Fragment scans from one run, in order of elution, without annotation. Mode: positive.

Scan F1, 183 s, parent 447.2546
141.077  1.00, 169.075  1.00, 183.128  0.94, 211.125  0.37
70.030  0.36, 86.063  0.25, 376.214  0.24, 279.158  0.23
120.053  0.21, 170.078  0.14

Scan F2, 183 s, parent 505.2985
136.050  1.00, 229.137  0.95, 155.058  0.59, 337.212  0.54
217.116  0.52, 244.149  0.50, 70.030  0.44, 183.128  0.43
120.053  0.34, 211.090  0.29

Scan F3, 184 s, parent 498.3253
155.058  1.00, 127.059  0.50, 268.151  0.27, 240.154  0.21
156.060  0.11, 183.128  0.09, 339.229  0.08, 70.030  0.07
86.064  0.07, 269.154  0.05

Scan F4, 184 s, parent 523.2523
136.049  1.00, 217.115  0.92, 233.112  0.71, 261.109  0.60
120.053  0.59, 245.112  0.51, 263.124  0.41, 116.042  0.35
70.030  0.31, 408.184  0.16

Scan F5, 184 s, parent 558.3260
263.124  1.00, 360.183  0.90, 361.186  0.23, 264.128  0.19
136.050  0.13, 70.030  0.12, 183.128  0.11, 171.127  0.09
217.116  0.08, 155.058  0.07

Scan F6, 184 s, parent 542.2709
263.124  1.00, 169.111  0.39, 70.030  0.32, 206.099  0.26
129.076  0.25, 197.109  0.23, 136.049  0.21, 226.138  0.21
264.127  0.19, 120.053  0.18

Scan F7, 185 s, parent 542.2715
263.124  1.00, 169.111  0.35, 70.030  0.28, 197.109  0.23
206.099  0.23, 129.076  0.21, 226.138  0.21, 136.049  0.21
120.053  0.19, 217.115  0.18

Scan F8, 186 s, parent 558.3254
263.125  1.00, 360.183  0.88, 264.128  0.25, 361.185  0.23
136.050  0.20, 183.128  0.17, 70.030  0.15, 229.138  0.11
211.125  0.10, 217.116  0.09

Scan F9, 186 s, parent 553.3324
326.196  1.00, 229.137  0.86, 200.120  0.27, 263.124  0.27
327.200  0.22, 360.182  0.22, 70.030  0.13, 183.128  0.13
230.141  0.12, 136.050  0.10

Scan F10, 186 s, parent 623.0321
540.004  1.00, 623.031  0.88, 477.985  0.39, 558.014  0.35
475.989  0.23, 393.963  0.22, 455.982  0.20, 415.966  0.14
413.970  0.14, 331.943  0.13

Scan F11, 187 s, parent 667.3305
227.086  1.00, 116.042  0.95, 217.115  0.87, 233.079  0.62
226.137  0.56, 185.071  0.52, 245.110  0.50, 211.125  0.40
70.030  0.36, 183.128  0.32

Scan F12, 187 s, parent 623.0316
540.004  1.00, 623.032  0.86, 477.985  0.40, 558.015  0.33
393.964  0.23, 475.990  0.23, 217.116  0.22, 455.983  0.19
413.971  0.15, 245.113  0.15

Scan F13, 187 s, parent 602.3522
279.120  1.00, 211.125  0.51, 183.128  0.45, 280.123  0.21
70.030  0.18, 86.064  0.13, 602.352  0.13, 212.128  0.10
136.050  0.09, 324.218  0.08

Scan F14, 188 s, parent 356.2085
86.064  1.00, 197.108  0.84, 84.012  0.38, 132.075  0.31
70.029  0.27, 129.039  0.26, 120.052  0.22, 198.111  0.16
136.051  0.14, 110.041  0.13

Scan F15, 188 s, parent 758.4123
344.172  1.00, 227.085  0.34, 588.302  0.30, 217.116  0.22
345.175  0.18, 302.159  0.15, 245.112  0.15, 199.088  0.14
589.303  0.12, 268.151  0.10

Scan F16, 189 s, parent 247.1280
120.053  1.00, 174.106  0.62, 113.006  0.20, 103.024  0.09
105.039  0.08, 91.022  0.08, 156.065  0.07, 117.041  0.06
129.042  0.06, 85.006  0.06

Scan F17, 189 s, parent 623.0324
540.003  1.00, 623.031  0.92, 217.115  0.42, 477.986  0.40
558.014  0.32, 245.112  0.30, 263.124  0.24, 475.989  0.23
393.963  0.21, 455.982  0.20

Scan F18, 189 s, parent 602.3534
279.121  1.00, 211.125  0.52, 183.128  0.44, 70.030  0.22
136.049  0.19, 280.122  0.18, 129.074  0.14, 86.064  0.14
120.053  0.14, 197.108  0.14

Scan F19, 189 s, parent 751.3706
263.124  1.00, 171.054  0.72, 155.058  0.54, 70.030  0.54
136.049  0.51, 226.102  0.45, 215.120  0.44, 129.075  0.43
120.053  0.43, 326.159  0.42

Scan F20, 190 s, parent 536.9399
263.124  1.00, 169.111  0.28, 129.075  0.28, 226.138  0.26
70.030  0.24, 264.128  0.20, 84.048  0.18, 389.178  0.18
120.053  0.16, 136.050  0.16

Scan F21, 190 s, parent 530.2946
229.137  1.00, 155.058  0.48, 127.060  0.34, 230.141  0.15
70.030  0.10, 284.125  0.08, 120.053  0.08, 302.137  0.05
156.060  0.04, 183.128  0.04

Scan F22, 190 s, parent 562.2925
263.124  1.00, 206.099  0.25, 264.127  0.21, 120.053  0.20
536.285  0.18, 226.137  0.16, 229.138  0.14, 70.030  0.14
326.161  0.11, 373.215  0.10

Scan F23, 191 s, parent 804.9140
263.125  1.00, 804.913  0.52, 264.128  0.16, 389.177  0.14
129.076  0.13, 166.063  0.12, 240.118  0.10, 226.138  0.09
70.029  0.08, 588.301  0.07

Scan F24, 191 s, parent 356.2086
86.064  1.00, 197.109  0.80, 84.011  0.39, 132.075  0.27
129.040  0.16, 120.053  0.12, 141.042  0.10, 70.030  0.08
129.075  0.08, 110.043  0.07

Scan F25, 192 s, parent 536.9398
263.124  1.00, 229.138  0.81, 211.126  0.67, 215.121  0.59
183.128  0.35, 169.111  0.34, 70.030  0.30, 129.075  0.27
226.137  0.25, 120.053  0.18

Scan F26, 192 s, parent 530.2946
229.137  1.00, 155.057  0.50, 127.059  0.33, 230.141  0.16
70.030  0.10, 120.053  0.08, 284.126  0.08, 217.116  0.05
156.061  0.05, 183.128  0.05

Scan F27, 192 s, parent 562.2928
263.124  1.00, 120.052  0.21, 264.128  0.16, 226.137  0.16
70.030  0.14, 326.159  0.13, 536.284  0.13, 129.075  0.12
169.111  0.11, 217.115  0.11

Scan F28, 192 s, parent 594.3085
226.101  1.00, 209.074  0.67, 544.277  0.66, 434.196  0.65
263.123  0.58, 181.076  0.57, 150.034  0.53, 115.058  0.51
278.136  0.42, 296.149  0.39

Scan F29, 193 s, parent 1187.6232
544.278  1.00, 545.281  0.27, 434.197  0.15, 644.342  0.12
546.279  0.08, 226.102  0.08, 616.346  0.07, 754.418  0.07
531.255  0.06, 395.223  0.05

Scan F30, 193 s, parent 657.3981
360.183  1.00, 263.125  0.56, 361.186  0.26, 199.125  0.16
264.128  0.10, 171.127  0.09, 197.109  0.05, 459.255  0.04
169.111  0.03, 70.030  0.03

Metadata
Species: Bacillus sp.
Instrument: impact HD
Study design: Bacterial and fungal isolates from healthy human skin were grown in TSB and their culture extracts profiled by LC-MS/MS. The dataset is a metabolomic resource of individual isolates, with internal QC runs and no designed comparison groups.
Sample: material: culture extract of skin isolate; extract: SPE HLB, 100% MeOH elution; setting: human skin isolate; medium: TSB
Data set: Human Skin Microbiome Isolates
